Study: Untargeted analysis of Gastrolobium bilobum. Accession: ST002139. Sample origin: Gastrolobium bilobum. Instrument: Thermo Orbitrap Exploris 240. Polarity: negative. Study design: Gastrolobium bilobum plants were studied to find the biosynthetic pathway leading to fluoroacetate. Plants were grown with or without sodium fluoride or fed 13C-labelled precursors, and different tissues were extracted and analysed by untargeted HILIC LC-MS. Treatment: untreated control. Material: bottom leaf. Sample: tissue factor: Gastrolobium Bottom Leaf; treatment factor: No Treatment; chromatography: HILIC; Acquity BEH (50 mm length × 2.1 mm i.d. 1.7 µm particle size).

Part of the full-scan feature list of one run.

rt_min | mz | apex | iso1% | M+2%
0.24 | 242.176 | 2.8e6 | 13 | -
0.24 | 208.986 | 2.1e6 | 7 | 35
0.24 | 100.934 | 8.5e5 | - | -
0.24 | 129.019 | 6.9e5 | - | -
0.24 | 336.999 | 6.4e5 | 9 | -
0.24 | 162.903 | 2.2e6 | - | -
0.24 | 164.900 | 1.6e6 | - | -
0.25 | 347.135 | 1.2e6 | 13 | -
0.25 | 215.129 | 1.2e6 | 11 | -
0.25 | 300.922 | 6.6e5 | - | -
0.25 | 228.161 | 1.3e6 | 12 | -
0.25 | 126.905 | 1.1e6 | - | -
0.25 | 339.200 | 9.1e5 | 22 | -
0.25 | 256.041 | 8.9e5 | 13 | -
0.25 | 173.118 | 2.9e7 | 10 | -
0.25 | 325.184 | 2.1e6 | 22 | 6
0.25 | 412.156 | 1.3e6 | 28 | -
0.25 | 347.244 | 1.1e6 | 21 | -
0.25 | 91.004 | 4.2e7 | 3 | 1
0.25 | 343.213 | 3.5e6 | 19 | 3
0.25 | 311.169 | 1.8e6 | 18 | 6
0.25 | 201.113 | 1.2e6 | 9 | -
0.26 | 112.986 | 5.5e6 | - | -
0.26 | 297.153 | 6.8e5 | 20 | -
0.26 | 269.140 | 1.7e6 | 14 | -
0.26 | 225.150 | 9.4e5 | 11 | -
0.26 | 157.051 | 4.8e6 | 8 | -
0.26 | 301.091 | 1.7e6 | 12 | -
0.26 | 245.097 | 7.6e5 | - | -
0.26 | 397.184 | 6.0e5 | - | -
0.26 | 187.098 | 8.7e7 | 10 | 1
0.26 | 61.988 | 3.3e6 | - | -
0.26 | 375.203 | 1.6e6 | - | -
0.26 | 250.093 | 1.2e6 | 17 | -
0.27 | 263.016 | 2.8e6 | 8 | -
0.27 | 388.125 | 1.1e6 | 20 | -
0.27 | 200.020 | 1.0e6 | - | -
0.27 | 173.082 | 1.2e7 | 9 | -
0.27 | 318.124 | 3.4e6 | 10 | 5
0.27 | 249.153 | 2.5e6 | 13 | -
0.27 | 421.187 | 1.2e6 | 20 | -
0.27 | 314.013 | 6.7e5 | 10 | -
0.27 | 374.109 | 6.1e5 | - | -
0.27 | 255.129 | 7.8e6 | 11 | 4
0.27 | 394.173 | 1.0e6 | 20 | -
0.27 | 382.129 | 9.2e5 | 15 | -
0.27 | 331.178 | 6.7e5 | - | -
0.27 | 227.093 | 1.0e6 | - | -
0.28 | 193.090 | 7.9e6 | 8 | 5
0.28 | 61.988 | 4.0e6 | - | -
0.28 | 268.031 | 3.6e6 | 7 | -
0.28 | 319.028 | 1.4e6 | - | -
0.28 | 132.868 | 1.0e6 | - | -
0.28 | 236.005 | 9.2e5 | - | -
0.28 | 241.012 | 6.5e5 | 9 | 35
0.28 | 214.880 | 7.0e6 | 3 | 31
0.28 | 241.899 | 4.1e6 | 2 | 19
0.28 | 340.118 | 1.8e6 | - | -
0.28 | 134.865 | 7.5e5 | - | -
0.28 | 91.004 | 4.4e7 | - | -
0.28 | 191.855 | 6.1e5 | - | -
0.29 | 187.861 | 5.3e6 | 2 | 67
0.29 | 326.073 | 6.9e5 | - | -
0.29 | 162.839 | 7.7e5 | - | -
0.29 | 160.842 | 7.5e5 | - | -
0.30 | 115.004 | 1.7e6 | 4 | -
0.30 | 144.923 | 1.2e6 | - | -
0.32 | 144.923 | 1.5e6 | - | -
0.32 | 100.934 | 1.3e6 | - | -
0.32 | 112.986 | 2.6e6 | - | -
0.34 | 231.932 | 5.4e6 | - | -
0.34 | 112.986 | 3.5e6 | - | -
0.34 | 61.988 | 3.3e6 | - | -
0.34 | 159.066 | 2.3e6 | 8 | -
0.34 | 175.061 | 1.8e6 | 9 | 1
0.34 | 173.082 | 6.9e5 | - | -
0.34 | 91.004 | 4.0e7 | - | -
0.34 | 326.109 | 8.2e5 | 12 | -
0.34 | 309.119 | 6.3e5 | 14 | -
0.36 | 91.004 | 4.0e7 | - | -
0.36 | 432.187 | 6.0e5 | 21 | -
0.36 | 91.004 | 4.1e7 | - | -
0.37 | 182.989 | 8.4e5 | - | -
0.37 | 145.051 | 1.9e6 | 8 | -
0.37 | 115.004 | 7.4e5 | - | -
0.38 | 91.004 | 4.1e7 | 2 | -
0.38 | 448.183 | 2.0e6 | 21 | -
0.38 | 145.051 | 1.9e6 | 8 | -
0.38 | 434.203 | 1.5e6 | 22 | 3
0.38 | 431.192 | 1.2e6 | - | -
0.38 | 417.213 | 1.0e6 | 26 | 6
0.39 | 91.004 | 4.0e7 | 2 | -
0.39 | 115.004 | 8.8e5 | - | -
0.39 | 61.988 | 2.9e6 | - | -
0.39 | 115.004 | 9.5e5 | - | -
0.40 | 420.151 | 9.5e5 | 15 | -
0.40 | 61.988 | 4.7e6 | - | -
0.40 | 187.861 | 2.0e6 | - | -
0.40 | 189.858 | 1.3e6 | 4 | 17
0.41 | 91.004 | 4.1e7 | 2 | -
0.41 | 214.880 | 6.4e6 | 3 | 32
0.42 | 91.004 | 4.1e7 | - | -
0.42 | 304.078 | 9.3e5 | 20 | -
0.42 | 61.988 | 1.7e7 | - | -
0.43 | 245.895 | 6.5e6 | - | -
0.43 | 195.906 | 1.6e6 | - | -
0.43 | 61.988 | 2.3e7 | - | -
0.43 | 240.902 | 5.9e6 | - | -
0.43 | 161.914 | 1.0e6 | - | -
0.43 | 244.897 | 7.6e5 | - | -
0.43 | 241.899 | 3.7e7 | - | -
0.43 | 239.904 | 2.4e6 | - | -
0.43 | 336.879 | 8.8e5 | 10 | -
0.43 | 213.917 | 8.0e5 | - | -
0.43 | 91.004 | 4.4e7 | 2 | 1
0.43 | 243.899 | 1.7e7 | - | -
0.43 | 146.966 | 3.4e6 | - | -
0.43 | 248.922 | 1.2e6 | - | -
0.43 | 61.988 | 2.1e7 | - | -
0.43 | 124.984 | 1.3e6 | - | -
0.44 | 450.198 | 3.9e6 | 23 | 4
0.44 | 162.940 | 7.9e5 | - | -
0.44 | 433.208 | 8.5e5 | 27 | -
0.44 | 247.892 | 9.5e5 | - | -
0.44 | 242.900 | 7.5e5 | - | -
0.45 | 91.004 | 4.3e7 | - | -
0.45 | 396.151 | 6.1e5 | 19 | -
0.47 | 61.988 | 1.8e7 | - | -
0.48 | 91.004 | 4.2e7 | - | -
0.48 | 61.988 | 1.8e7 | - | -
0.48 | 124.984 | 1.2e6 | - | -
0.48 | 248.894 | 1.2e6 | - | -
0.48 | 431.192 | 1.5e6 | - | -
0.48 | 61.988 | 1.8e7 | - | -
0.48 | 448.183 | 6.8e6 | 20 | -
0.48 | 193.090 | 6.3e5 | 9 | -
0.49 | 221.875 | 6.8e5 | - | -
0.49 | 450.198 | 4.1e6 | 20 | 5
0.49 | 100.934 | 8.9e5 | - | -
0.52 | 100.934 | 9.6e5 | - | -
0.52 | 187.861 | 1.1e6 | - | -
0.52 | 189.858 | 7.5e5 | 3 | 14
0.52 | 448.110 | 6.9e5 | 20 | -
0.52 | 385.114 | 5.9e5 | 21 | -
0.54 | 92.007 | 1.0e6 | - | -
0.54 | 418.099 | 1.0e6 | 18 | 4
0.54 | 100.934 | 1.0e6 | - | -
0.54 | 355.104 | 8.6e5 | 19 | -
0.55 | 91.004 | 3.9e7 | 2 | -
0.56 | 433.208 | 1.9e6 | 21 | 4
0.56 | 499.180 | 7.2e5 | - | -
0.56 | 448.182 | 5.7e6 | 20 | -
0.56 | 431.192 | 2.8e6 | - | -
0.57 | 421.164 | 9.6e5 | 23 | 34
0.57 | 91.004 | 4.0e7 | - | -
0.57 | 144.923 | 1.1e6 | - | -
0.57 | 432.196 | 5.8e5 | - | -
0.58 | 92.007 | 9.3e5 | - | -
0.59 | 61.988 | 3.0e6 | - | -
0.60 | 61.988 | 3.2e6 | - | -
0.60 | 112.986 | 3.4e6 | - | -
0.63 | 346.114 | 6.1e5 | 16 | -
0.63 | 91.004 | 3.9e7 | - | -
0.63 | 144.923 | 1.2e6 | - | -
0.63 | 300.109 | 1.1e6 | 14 | 2
0.64 | 92.007 | 9.5e5 | - | -
0.64 | 100.934 | 1.1e6 | - | -
0.67 | 100.934 | 1.0e6 | - | -
0.68 | 240.036 | 6.3e5 | - | -
0.68 | 112.986 | 2.6e6 | - | -
0.68 | 477.104 | 5.5e6 | 25 | 6
0.68 | 540.100 | 9.1e5 | - | -
0.69 | 231.932 | 5.0e6 | - | -
0.69 | 92.007 | 8.9e5 | - | -
0.70 | 91.004 | 3.9e7 | - | -
0.72 | 175.061 | 1.2e6 | 8 | -
0.73 | 91.004 | 3.8e7 | - | -
0.74 | 92.007 | 9.4e5 | - | -
0.75 | 144.923 | 1.0e6 | - | -
0.76 | 112.986 | 3.0e6 | - | -
0.76 | 300.109 | 7.2e5 | - | -
0.77 | 100.934 | 9.0e5 | - | -
0.78 | 61.988 | 2.5e6 | - | -
0.78 | 112.986 | 3.1e6 | - | -
0.79 | 91.004 | 3.8e7 | 2 | -
0.79 | 61.988 | 2.7e6 | - | -
0.80 | 61.988 | 3.0e6 | - | -
0.81 | 100.934 | 7.9e5 | - | -
0.81 | 91.004 | 3.7e7 | 2 | 1
0.81 | 298.037 | 9.3e5 | - | -
0.82 | 100.934 | 8.3e5 | - | -
0.84 | 91.004 | 3.9e7 | - | -
0.84 | 100.934 | 7.7e5 | - | -
0.85 | 61.988 | 3.1e6 | - | -
0.85 | 248.040 | 3.3e6 | - | -
0.86 | 197.043 | 4.3e6 | - | -
0.86 | 134.047 | 6.7e6 | 6 | -
0.87 | 170.024 | 7.1e5 | - | -
0.87 | 92.007 | 9.0e5 | - | -
0.88 | 144.923 | 8.7e5 | - | -
0.88 | 189.040 | 4.7e6 | 8 | 2
0.89 | 157.014 | 9.8e5 | 7 | -
0.89 | 91.004 | 3.7e7 | - | -
0.91 | 91.004 | 3.8e7 | - | -
0.91 | 100.934 | 8.6e5 | - | -
0.91 | 144.923 | 9.2e5 | - | -
0.93 | 61.988 | 2.1e6 | - | -
0.93 | 347.098 | 8.1e5 | - | -
0.94 | 100.934 | 8.9e5 | - | -
0.94 | 91.004 | 3.9e7 | - | -
0.95 | 100.934 | 8.5e5 | - | -
0.95 | 91.004 | 3.8e7 | - | -
0.96 | 111.009 | 8.1e5 | - | -
0.97 | 111.009 | 1.1e6 | - | -
0.99 | 410.131 | 9.4e5 | 17 | -
0.99 | 91.004 | 4.2e7 | - | -
0.99 | 218.103 | 6.6e5 | - | -
0.99 | 144.923 | 9.6e5 | - | -
0.99 | 365.072 | 6.8e5 | - | -
1.01 | 85.029 | 1.0e6 | - | -
1.01 | 111.009 | 3.3e6 | - | -
1.02 | 142.999 | 2.9e6 | - | -
1.03 | 100.934 | 9.0e5 | - | -
1.03 | 80.917 | 6.3e5 | - | -
1.03 | 273.947 | 2.6e6 | - | -
1.03 | 91.004 | 4.3e7 | - | -
1.03 | 271.949 | 2.6e6 | - | -
1.03 | 240.997 | 1.1e6 | - | -
1.03 | 238.029 | 1.1e6 | - | -
1.03 | 274.948 | 7.1e5 | - | -
1.03 | 447.959 | 6.8e5 | - | -
1.04 | 142.999 | 3.2e6 | - | -
1.04 | 367.041 | 9.6e5 | - | -
1.04 | 272.944 | 3.6e7 | - | -
1.04 | 252.935 | 1.5e6 | 12 | 105
1.04 | 290.945 | 1.1e6 | 14 | -
1.04 | 224.763 | 6.1e5 | - | -
1.04 | 384.050 | 2.4e6 | 28 | 6
1.04 | 270.946 | 3.7e7 | - | -
1.05 | 219.015 | 7.1e6 | - | -
1.05 | 237.025 | 1.3e7 | - | -
1.05 | 99.009 | 1.2e7 | 5 | -
1.05 | 57.035 | 9.9e5 | - | -
1.05 | 365.036 | 2.4e7 | 13 | -
1.05 | 228.000 | 3.3e6 | - | -
1.05 | 112.986 | 2.6e6 | - | -
1.05 | 400.945 | 8.6e5 | - | -
1.05 | 383.047 | 1.6e7 | - | -
1.05 | 129.019 | 6.2e6 | - | -
1.05 | 348.029 | 2.7e6 | - | -
1.05 | 85.029 | 1.7e6 | - | -
1.05 | 92.007 | 1.1e6 | - | -
1.06 | 191.020 | 5.0e6 | - | -
1.06 | 222.765 | 8.6e5 | - | -
1.06 | 254.015 | 6.3e7 | - | -
1.06 | 226.996 | 4.9e7 | - | -
1.06 | 173.009 | 2.5e7 | 8 | -
1.06 | 228.994 | 1.8e7 | 7 | -
1.06 | 305.013 | 1.2e7 | - | -
1.06 | 355.009 | 2.6e6 | - | -
1.06 | 111.009 | 4.2e6 | 7 | -
1.06 | 142.999 | 3.4e6 | - | -
1.06 | 112.988 | 2.1e6 | 5 | -
1.06 | 477.104 | 1.4e6 | 21 | -
1.06 | 220.018 | 6.2e5 | - | -
1.06 | 145.014 | 6.1e5 | - | -
1.07 | 255.019 | 4.7e6 | - | -
1.07 | 256.020 | 1.5e6 | - | -
1.07 | 178.815 | 7.2e5 | - | -
1.07 | 61.988 | 2.9e6 | - | -
1.07 | 71.014 | 7.1e5 | - | -
1.07 | 236.005 | 7.4e6 | 8 | -
1.08 | 142.999 | 3.4e6 | - | -
1.08 | 175.025 | 1.2e6 | - | -
1.08 | 386.073 | 7.9e5 | 26 | -
1.08 | 208.986 | 2.6e6 | 9 | 39
1.09 | 347.026 | 1.9e7 | - | -
1.09 | 306.016 | 1.1e6 | - | -
1.09 | 91.004 | 4.4e7 | - | -
1.09 | 194.103 | 2.7e6 | - | -
1.10 | 142.999 | 2.8e6 | - | -
1.10 | 287.002 | 1.6e6 | - | -
1.15 | 61.988 | 2.2e6 | - | -
1.16 | 289.068 | 3.4e6 | - | -
1.16 | 243.062 | 2.7e6 | 11 | 2
1.17 | 435.224 | 1.6e6 | - | -
1.17 | 279.039 | 1.5e6 | 11 | 31
1.17 | 306.058 | 8.4e6 | 10 | 2
1.17 | 357.055 | 8.1e5 | - | -
1.17 | 195.051 | 7.9e5 | - | -
1.18 | 92.007 | 1.0e6 | - | -
1.18 | 99.009 | 1.8e6 | - | -
1.19 | 91.004 | 4.1e7 | 2 | -
1.19 | 342.104 | 9.1e5 | 13 | -
1.20 | 112.986 | 3.4e6 | - | -
1.21 | 276.036 | 1.4e6 | - | -
1.21 | 216.877 | 6.0e5 | - | -
1.22 | 452.214 | 1.3e6 | 23 | -
1.22 | 91.002 | 6.9e5 | - | -
1.22 | 61.988 | 3.1e6 | - | -
1.22 | 214.880 | 2.0e6 | - | -
1.22 | 241.899 | 6.8e5 | - | -
1.23 | 61.988 | 2.9e6 | - | -
1.24 | 92.007 | 1.0e6 | - | -
1.25 | 190.928 | 1.8e6 | - | -
1.25 | 132.868 | 8.7e5 | - | -
1.26 | 117.019 | 1.3e6 | - | -
1.27 | 386.131 | 2.0e6 | 14 | -
1.27 | 146.939 | 6.8e5 | - | -
1.27 | 117.019 | 3.4e6 | - | -
1.28 | 292.068 | 9.1e5 | 10 | -
1.28 | 309.058 | 5.3e6 | 10 | 2
1.28 | 103.004 | 8.5e5 | - | -
1.28 | 282.039 | 6.9e5 | 10 | -
1.29 | 132.868 | 1.1e6 | - | -
1.29 | 364.089 | 9.0e5 | 16 | -
1.29 | 309.046 | 3.1e6 | 12 | -
1.30 | 91.004 | 4.4e7 | 0 | -
1.30 | 117.019 | 7.6e6 | 4 | 1
1.30 | 112.986 | 3.1e6 | - | -
1.30 | 103.004 | 1.0e6 | - | -
1.30 | 433.208 | 9.3e5 | 25 | -
1.30 | 450.198 | 9.0e5 | 18 | -
1.31 | 112.986 | 3.3e6 | - | -
1.31 | 89.024 | 6.4e5 | - | -
1.32 | 132.868 | 1.2e6 | - | -
1.32 | 91.004 | 4.5e7 | - | -
1.33 | 370.099 | 7.5e5 | - | -
1.33 | 242.052 | 7.0e5 | 6 | -
1.33 | 91.004 | 4.4e7 | 2 | 1
1.33 | 92.007 | 1.1e6 | - | -
1.34 | 464.141 | 9.8e5 | 17 | 6
1.34 | 447.151 | 6.4e5 | 23 | 6
1.35 | 87.009 | 9.4e5 | - | -
1.36 | 132.868 | 1.5e6 | - | -
1.37 | 187.861 | 3.4e6 | 3 | 66
1.37 | 279.036 | 2.1e6 | 10 | 3
1.37 | 87.009 | 4.0e6 | - | -
1.37 | 197.890 | 7.4e5 | - | -
1.38 | 91.004 | 4.7e7 | - | -
1.38 | 132.868 | 1.5e6 | - | -
1.39 | 157.037 | 1.5e6 | - | -
1.40 | 61.988 | 3.5e6 | - | -
1.40 | 132.868 | 1.7e6 | - | -
1.40 | 91.004 | 4.5e7 | 2 | -
1.41 | 461.167 | 1.2e6 | 22 | 4
1.41 | 478.157 | 1.1e6 | 20 | 5
1.42 | 92.007 | 1.0e6 | - | -
1.42 | 314.109 | 1.0e6 | 10 | -
1.43 | 297.119 | 7.2e5 | 14 | -
1.43 | 132.868 | 1.7e6 | - | -
1.43 | 164.836 | 6.4e5 | - | -
1.43 | 61.988 | 3.8e6 | - | -
1.43 | 160.842 | 1.7e6 | 4 | 100
1.44 | 91.004 | 4.7e7 | - | -
1.44 | 112.986 | 4.1e6 | - | -
1.44 | 134.865 | 1.4e6 | - | -
1.44 | 136.863 | 6.0e5 | - | -
1.45 | 112.986 | 4.0e6 | - | -
1.45 | 91.004 | 4.5e7 | - | -
1.46 | 372.115 | 8.5e5 | - | -
1.47 | 91.004 | 4.6e7 | - | -
1.48 | 623.162 | 7.4e6 | 31 | 8
1.48 | 686.157 | 1.3e6 | 31 | 9
1.48 | 659.138 | 7.1e5 | 30 | 32
1.49 | 91.004 | 4.6e7 | 2 | -
1.49 | 77.004 | 9.0e5 | - | -
1.50 | 387.166 | 9.8e5 | 23 | -
1.50 | 77.004 | 7.1e5 | - | -
1.51 | 61.988 | 3.0e6 | - | -
1.51 | 184.061 | 3.0e6 | 8 | -
1.51 | 166.051 | 8.5e5 | 10 | -
1.52 | 593.151 | 1.4e6 | 28 | 8
1.53 | 305.013 | 7.0e5 | - | -
1.53 | 91.004 | 4.7e7 | - | -
1.56 | 91.004 | 5.0e7 | - | -
1.56 | 112.986 | 5.0e6 | - | -
1.57 | 91.004 | 4.7e7 | 2 | 1
1.57 | 61.988 | 3.9e6 | - | -
1.59 | 339.838 | 6.0e5 | - | -
1.60 | 91.004 | 5.0e7 | 0 | -
1.60 | 112.986 | 5.2e6 | 3 | -
1.60 | 132.868 | 3.0e6 | - | -
1.60 | 242.052 | 9.3e5 | 8 | -
1.60 | 331.067 | 8.8e6 | 14 | 3
1.61 | 132.868 | 3.3e6 | - | -
1.61 | 91.004 | 5.1e7 | - | -
1.61 | 112.986 | 5.6e6 | - | -
1.61 | 215.033 | 2.0e6 | - | -
1.61 | 136.863 | 1.1e6 | - | -
1.61 | 217.030 | 6.3e5 | - | -
1.62 | 187.038 | 1.3e6 | 6 | 33
1.62 | 250.072 | 1.1e6 | 15 | -
1.62 | 187.942 | 1.7e6 | - | -
1.63 | 61.988 | 3.6e6 | - | -
1.63 | 231.932 | 1.6e7 | - | -
1.63 | 232.931 | 1.7e6 | 17 | -
1.63 | 229.937 | 8.6e5 | - | -
1.63 | 273.075 | 1.4e6 | 9 | 28
1.63 | 283.103 | 7.4e5 | 10 | -
